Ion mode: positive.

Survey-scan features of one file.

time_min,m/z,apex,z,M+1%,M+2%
3.02,316.053,1.5e4,-,-,-
3.02,188.919,1.4e4,-,-,-
3.02,120.080,9.1e3,-,-,-
3.02,231.908,9.1e3,-,-,-
3.02,273.954,6.9e3,-,-,-
3.02,280.096,6.7e3,-,-,-
3.02,216.950,4.2e3,-,-,-
3.02,229.144,3.9e3,-,-,-
3.02,783.859,9.2e3,2,71,-
3.02,563.536,8.5e3,-,-,-
3.02,501.597,6.6e3,3,73,-
3.02,507.773,6.6e3,-,-,-
3.02,496.280,5.6e3,3,66,-
3.03,456.675,1.6e4,2,46,-
3.03,874.392,1.5e4,-,-,-
3.03,255.945,1.3e4,-,-,-
3.03,304.788,7.8e3,-,-,-
3.03,523.303,4.1e3,-,-,-
3.03,535.558,3.8e3,-,-,-
3.03,711.905,3.7e3,2,86,-
3.03,472.768,4.6e3,2,61,-
3.04,553.950,2.9e4,3,95,-
3.04,830.415,7.9e3,2,88,-
3.04,425.454,6.6e3,-,-,-
3.04,566.597,6.5e3,3,88,-
3.04,425.203,5.4e3,-,-,-
3.04,548.275,3.8e3,-,-,-
3.04,579.584,3.7e3,-,-,-
3.04,703.841,5.2e3,-,-,-
3.04,703.585,4.7e3,-,-,-
3.05,274.137,1.5e4,2,33,-
3.05,646.842,6.8e3,2,93,-
3.05,527.763,4.3e3,-,-,-
3.05,400.193,2.3e4,-,-,-
3.05,279.092,8.8e3,-,-,-
3.05,478.294,4.1e3,-,-,-
3.05,770.726,3.9e3,-,-,-
3.06,399.940,2.5e4,2,38,-
3.06,360.212,1.5e4,1,18,-
3.06,798.869,8.3e3,2,84,-
3.06,545.564,6.5e3,3,80,-
3.06,177.954,5.4e3,-,-,-
3.06,528.261,5.0e3,-,-,-
3.06,201.124,4.7e3,-,-,-
3.06,790.885,4.3e3,-,-,-
3.06,575.808,4.2e3,-,-,-
3.06,527.920,4.0e3,-,-,-
3.06,772.919,4.0e3,-,-,-
3.06,409.430,4.0e3,-,-,-
3.06,773.408,3.9e3,-,-,-
3.06,551.694,1.9e4,-,-,-
3.06,551.897,1.5e4,-,-,-
3.06,540.040,1.3e4,-,-,-
3.06,551.494,1.3e4,-,-,-
3.06,645.080,1.0e4,2,45,-
3.06,539.792,1.0e4,2,68,-
3.06,644.827,8.5e3,2,114,-
3.06,689.114,7.2e3,2,118,-
3.06,678.856,6.8e3,2,75,-
3.06,524.940,4.6e3,-,-,-
3.06,719.379,4.5e3,3,103,-
3.06,698.861,4.3e3,2,71,-
3.06,552.298,4.2e3,-,-,-
3.06,126.989,3.9e3,-,-,-
3.07,689.364,1.0e4,2,48,-
3.07,552.097,9.9e3,-,-,-
3.07,408.213,9.4e3,-,-,-
3.07,690.350,6.0e3,-,-,-
3.07,757.350,4.6e3,-,-,-
3.08,491.733,1.2e4,-,-,-
3.08,493.884,6.9e3,3,72,-
3.08,818.436,5.9e3,-,-,-
3.08,496.588,5.2e3,3,70,-
3.08,340.807,4.6e3,3,56,-
3.08,576.311,4.5e3,-,-,-
3.08,491.939,2.5e4,1,9,-
3.08,484.247,1.2e4,2,43,-
3.08,505.765,9.1e3,2,53,-
3.08,628.324,7.5e3,-,-,-
3.08,370.666,6.1e3,-,-,-
3.08,504.580,5.1e3,-,-,-
3.08,558.613,5.0e3,3,61,-
3.08,582.284,4.5e3,3,74,-
3.08,370.919,4.2e3,-,-,-
3.08,720.900,4.1e3,-,-,-
3.09,627.330,2.3e4,3,113,-
3.09,736.875,1.9e4,2,64,-
3.09,736.380,1.7e4,2,98,-
3.09,427.483,1.5e4,2,47,-
3.09,427.735,1.4e4,-,-,-
3.09,471.002,1.4e4,-,-,-
3.09,834.972,1.3e4,2,92,-
3.09,504.238,1.1e4,-,-,-
3.09,503.910,8.9e3,-,-,-
3.09,471.250,8.8e3,-,-,-
3.09,721.351,8.2e3,2,105,-
3.09,378.429,6.2e3,-,-,-
3.09,480.488,5.9e3,-,-,-
3.09,466.245,5.7e3,-,-,-
3.09,378.181,5.4e3,-,-,-
3.09,542.792,5.2e3,2,73,-
3.09,480.739,5.0e3,-,-,-
3.09,466.501,4.9e3,-,-,-
3.09,564.311,4.7e3,3,77,-
3.09,755.856,4.5e3,-,-,-
3.09,480.237,4.2e3,-,-,-
3.09,471.501,3.9e3,-,-,-
3.09,940.980,3.7e3,2,67,-
3.09,569.970,1.1e4,-,-,-
3.09,570.301,5.5e3,-,-,-
3.09,326.068,4.4e3,-,-,-
3.09,652.411,4.0e3,-,-,-
3.09,625.320,4.0e3,-,-,-
3.09,218.974,4.0e3,-,-,-
3.09,611.575,3.9e3,-,-,-
3.10,541.287,4.9e3,-,-,-
3.10,611.825,4.7e3,-,-,-
3.10,539.298,1.4e4,3,96,-
3.10,459.749,9.4e3,2,56,-
3.10,808.435,4.7e3,2,72,-
3.10,488.758,4.2e3,-,-,-
3.10,488.507,4.2e3,2,56,-
3.11,590.818,2.1e4,2,55,-
3.11,651.339,6.4e3,3,60,-
3.11,257.975,4.2e3,-,-,-
3.11,619.704,3.9e3,-,-,-
3.11,243.206,1.4e4,-,-,-
3.11,484.562,1.1e4,3,67,-
3.11,745.310,1.1e4,2,80,-
3.11,463.214,9.3e3,1,24,-
3.11,373.162,7.5e3,2,41,-
3.11,492.221,7.0e3,-,-,-
3.11,737.324,6.4e3,2,76,-
3.11,612.071,5.8e3,-,-,-
3.11,373.413,5.7e3,-,-,-
3.11,492.549,5.0e3,3,68,-
3.11,787.421,4.5e3,3,81,-
3.11,485.230,4.2e3,-,-,-
3.11,522.510,3.9e3,-,-,-
3.12,509.859,9.5e3,3,87,-
3.12,481.753,6.6e3,2,71,-
3.12,489.734,2.2e4,2,53,-
3.12,674.691,1.8e4,3,118,-
3.12,940.510,1.5e4,1,57,14
3.12,680.359,1.4e4,-,-,-
3.12,422.549,1.4e4,3,71,-
3.12,507.020,1.0e4,-,-,-
3.12,633.327,9.5e3,2,64,-
3.12,470.985,7.7e3,-,-,-
3.12,279.096,7.3e3,-,-,-
3.12,556.327,5.9e3,3,98,-
3.12,962.488,5.0e3,-,-,-
3.12,515.754,4.9e3,2,93,-
3.12,257.975,4.2e3,-,-,-
3.13,674.685,1.4e4,3,154,-
3.13,655.885,6.2e3,2,85,-
3.13,614.347,5.2e3,2,65,-
3.13,435.534,3.8e3,-,-,-
3.14,361.708,4.2e3,-,-,-
3.14,273.166,1.2e4,-,-,-
3.14,724.348,5.3e3,2,65,-
3.14,701.078,4.6e3,3,105,-
3.14,713.421,4.3e3,-,-,-
3.15,713.681,4.6e3,3,92,-
3.15,199.189,4.3e3,-,-,-
3.15,239.088,2.5e4,-,-,-
3.15,229.142,2.1e4,1,12,-
3.15,419.186,8.3e3,1,21,-
3.15,562.101,3.9e3,-,-,-
3.16,572.831,1.4e4,1,25,-
3.16,217.107,7.4e3,-,-,-
3.16,702.628,4.3e3,2,51,-
3.16,562.508,4.2e3,-,-,-
3.16,537.315,4.2e3,2,62,-
3.16,395.204,3.7e3,-,-,-
3.16,358.711,6.1e3,-,-,-
3.16,521.027,5.8e3,-,-,-
3.16,520.768,4.6e3,-,-,-
3.16,173.081,3.9e3,-,-,-
3.17,204.104,7.4e3,-,-,-
3.17,394.195,6.4e3,-,-,-
3.17,541.616,4.9e3,-,-,-
3.17,535.620,7.1e3,3,97,-
3.17,777.418,3.8e3,2,87,-
3.18,464.286,5.8e3,2,53,-
3.19,521.805,6.5e3,2,72,-
3.19,477.304,3.9e3,2,53,-
3.19,506.297,1.0e4,1,32,-
3.20,229.139,1.6e4,-,-,-
3.20,188.070,4.5e3,-,-,-
3.21,286.227,2.4e4,2,41,-
3.21,566.247,5.5e3,1,30,-
3.21,534.801,5.1e3,-,-,-
3.21,458.709,4.6e3,-,-,-
3.21,430.245,2.7e4,1,16,-
3.21,503.788,1.1e4,-,-,-
3.21,503.535,9.8e3,2,67,-
3.21,534.549,7.6e3,-,-,-
3.21,126.994,4.1e3,-,-,-
3.22,257.975,4.1e3,-,-,-
3.22,271.114,3.9e3,-,-,-
3.22,581.641,7.9e3,3,107,-
3.23,376.223,4.1e3,-,-,-
3.23,126.990,3.9e3,-,-,-
3.23,689.899,8.3e3,2,82,-
3.23,560.972,3.9e3,-,-,-
3.24,431.708,2.4e4,2,47,-
3.24,717.862,4.7e3,-,-,-
3.24,394.196,6.7e3,-,-,-
3.24,236.999,5.3e3,-,-,-
3.24,177.951,5.1e3,-,-,-
3.25,645.344,6.9e3,2,72,-
3.25,860.463,5.3e3,-,-,-
3.25,545.807,4.6e3,-,-,-
3.25,726.732,4.3e3,-,-,-
3.25,633.335,1.5e4,2,76,-
3.25,645.590,7.5e3,2,44,-
3.25,545.555,7.2e3,2,33,-
3.25,625.649,3.8e3,3,85,-
3.26,427.884,1.9e4,3,73,-
3.26,633.341,1.8e4,2,61,-
3.26,563.806,5.8e3,2,73,-
3.26,440.533,4.2e3,-,-,-
3.26,422.557,3.8e3,-,-,-
3.26,259.203,2.2e4,-,-,-
3.26,652.310,4.5e3,2,65,-
3.26,642.326,4.2e3,-,-,-
3.27,203.063,9.9e3,-,-,-
3.27,682.337,4.7e3,2,93,-
3.27,718.025,4.1e3,3,108,-
3.27,615.629,4.8e3,-,-,-
3.28,903.952,7.1e3,2,108,-
3.28,602.975,4.6e3,3,99,-
3.28,631.087,8.4e3,2,99,-
3.28,553.779,8.1e3,-,-,-
3.28,553.531,7.2e3,2,84,-
3.28,600.082,5.0e3,-,-,-
3.28,599.832,4.1e3,2,85,-
3.28,737.704,3.8e3,3,118,-
3.29,440.861,9.8e3,3,61,-
3.29,631.839,4.7e3,-,-,-
3.29,718.155,4.5e3,-,-,-
3.29,841.109,4.0e3,3,143,-
3.29,218.977,3.7e3,-,-,-
3.30,642.309,1.0e4,2,43,-
3.30,677.325,6.6e3,2,68,-
3.30,550.629,9.6e3,3,103,-
3.30,406.653,7.9e3,-,-,-
3.30,471.940,5.4e3,3,106,-
3.30,315.078,4.8e3,-,-,-
3.30,584.568,4.0e3,-,-,-
3.30,718.390,3.8e3,-,-,-
3.31,584.815,5.8e3,-,-,-
3.31,744.682,6.7e3,-,-,-
3.31,666.854,5.0e3,2,98,-
3.31,528.535,4.3e3,-,-,-
3.32,744.867,5.6e3,-,-,-
3.32,909.943,5.6e3,-,-,-
3.32,620.349,4.4e3,-,-,-
3.32,619.861,4.2e3,-,-,-
3.32,257.979,4.2e3,-,-,-
3.32,556.981,4.1e3,3,101,-
3.32,682.794,3.8e3,-,-,-
3.32,819.048,8.2e3,-,-,-
3.32,575.987,6.3e3,-,-,-
3.32,869.613,5.8e3,-,-,-
3.32,712.371,4.9e3,-,-,-
3.32,724.853,4.7e3,3,117,-
3.32,870.211,4.5e3,-,-,-
3.32,777.417,3.8e3,-,-,-
3.33,845.970,2.7e4,-,-,-
3.33,650.982,1.5e4,-,-,-
3.33,604.292,1.3e4,3,108,-
3.33,886.958,1.3e4,2,100,-
3.33,453.473,1.2e4,2,52,-
3.33,453.725,1.2e4,-,-,-
3.33,185.114,1.1e4,-,-,-
3.33,769.430,2.6e4,-,-,-
3.33,846.269,2.0e4,-,-,-
3.33,651.132,1.4e4,-,-,-
3.33,846.371,1.2e4,-,-,-
3.33,651.287,7.6e3,-,-,-
3.33,612.645,6.7e3,-,-,-
3.33,726.860,6.4e3,2,82,-
3.33,712.219,5.4e3,-,-,-
3.33,849.963,4.5e3,-,-,-
3.33,846.569,4.5e3,-,-,-
3.34,846.169,2.4e4,-,-,-
3.34,705.396,2.2e4,-,-,-
3.34,612.310,1.3e4,-,-,-
3.34,689.019,8.4e3,3,121,-
3.34,830.515,5.3e3,-,-,-
3.34,581.281,4.8e3,-,-,-
3.34,774.698,3.8e3,-,-,-
3.34,858.407,1.7e4,-,-,-
3.34,715.345,1.4e4,3,97,-
3.34,858.211,1.4e4,-,-,-
3.34,939.738,1.2e4,-,-,-
3.34,858.819,1.0e4,-,-,-
3.34,679.603,7.9e3,2,125,-
3.34,603.289,7.1e3,3,83,-
3.34,762.375,6.7e3,-,-,-
3.34,858.005,6.7e3,-,-,-
3.34,906.125,5.7e3,-,-,-
3.34,715.177,5.1e3,-,-,-
3.34,866.192,4.9e3,-,-,-
3.34,772.603,4.2e3,-,-,-
3.34,544.292,3.9e3,-,-,-
3.35,715.513,1.6e4,3,67,-
3.35,858.612,1.4e4,-,-,-
3.35,869.923,1.3e4,2,78,-
3.35,679.856,1.1e4,2,55,-
3.35,592.937,5.8e3,3,101,-
3.35,445.203,5.4e3,-,-,-
3.35,849.860,4.7e3,-,-,-
3.35,865.799,4.7e3,-,-,-
3.35,865.992,4.3e3,-,-,-
3.35,722.002,4.2e3,-,-,-
3.35,598.310,4.0e3,2,58,-
3.35,240.150,2.0e4,-,-,-
3.35,939.959,1.7e4,-,-,-
3.35,939.850,1.5e4,-,-,-
3.35,516.546,5.1e3,-,-,-
3.35,444.953,4.7e3,-,-,-
3.35,772.783,4.3e3,-,-,-
3.36,536.280,1.7e4,2,60,-
3.36,738.138,9.1e3,2,52,-
3.36,737.892,6.3e3,-,-,-
3.36,725.320,4.2e3,-,-,-
3.36,940.068,1.5e4,-,-,-
3.36,940.180,1.2e4,-,-,-
3.36,562.635,8.9e3,3,86,-
3.36,940.298,8.0e3,-,-,-
3.36,738.385,5.9e3,-,-,-
3.36,940.403,5.2e3,-,-,-
3.37,594.294,6.5e3,2,82,-
3.37,273.958,4.0e3,-,-,-
3.37,942.392,1.2e4,2,73,-
3.37,594.549,7.0e3,-,-,-
3.37,641.248,6.5e3,3,89,-
3.37,611.140,3.9e3,-,-,-
3.38,610.542,1.3e4,-,-,-
3.38,508.954,1.1e4,3,64,-
3.38,610.742,1.1e4,-,-,-
3.38,508.788,7.4e3,3,147,-
3.38,610.341,7.3e3,-,-,-
3.38,610.946,7.3e3,-,-,-
3.38,762.924,6.6e3,-,-,-
3.38,763.176,5.7e3,-,-,-
3.38,763.416,4.4e3,-,-,-
3.38,998.564,7.6e3,-,-,-
3.39,726.914,1.1e4,-,-,-
3.39,726.665,6.8e3,2,135,-
3.39,819.935,5.5e3,-,-,-
3.39,830.453,1.1e4,-,-,-
3.39,922.617,8.4e3,-,-,-
3.39,922.392,7.0e3,3,89,-
3.39,655.955,6.8e3,-,-,-
3.39,819.691,5.8e3,-,-,-
3.39,656.156,5.8e3,-,-,-
3.39,830.672,5.7e3,-,-,-
3.39,887.781,5.6e3,-,-,-
3.39,922.845,4.9e3,-,-,-
3.39,656.354,4.3e3,-,-,-
3.39,692.135,3.9e3,-,-,-
3.39,692.301,3.8e3,-,-,-
3.40,820.182,3.9e3,-,-,-
3.41,613.094,6.3e3,-,-,-
3.41,612.838,5.7e3,2,98,-
3.42,922.503,7.8e3,-,-,-
3.42,523.744,6.5e3,-,-,-
3.42,362.155,4.0e3,-,-,-
3.42,615.325,3.8e3,-,-,-
3.43,388.193,2.2e4,2,46,-
3.43,203.063,1.5e4,-,-,-
3.43,542.717,8.8e3,2,55,-
3.43,485.207,6.2e3,2,44,-
3.43,177.951,5.2e3,-,-,-
3.43,218.977,3.7e3,-,-,-
3.43,805.389,7.6e3,-,-,-
3.43,805.186,7.0e3,-,-,-
3.43,805.587,6.9e3,-,-,-
3.43,805.784,5.0e3,-,-,-
3.44,237.002,5.0e3,-,-,-
3.46,615.903,8.9e3,-,-,-
3.46,638.350,8.3e3,-,-,-
3.46,615.501,5.1e3,-,-,-
3.46,638.682,4.7e3,-,-,-
3.46,615.699,9.4e3,-,-,-
3.46,616.104,5.7e3,-,-,-
3.46,739.883,3.9e3,-,-,-
3.47,395.172,2.5e4,3,60,-
3.47,592.252,2.3e4,2,58,-
3.47,584.269,1.3e4,2,63,-
3.47,407.821,5.9e3,3,56,-
3.47,563.119,5.6e3,-,-,-
3.47,869.634,5.5e3,-,-,-
3.47,769.694,5.2e3,-,-,-
3.47,869.823,4.8e3,-,-,-
3.47,562.916,4.5e3,-,-,-
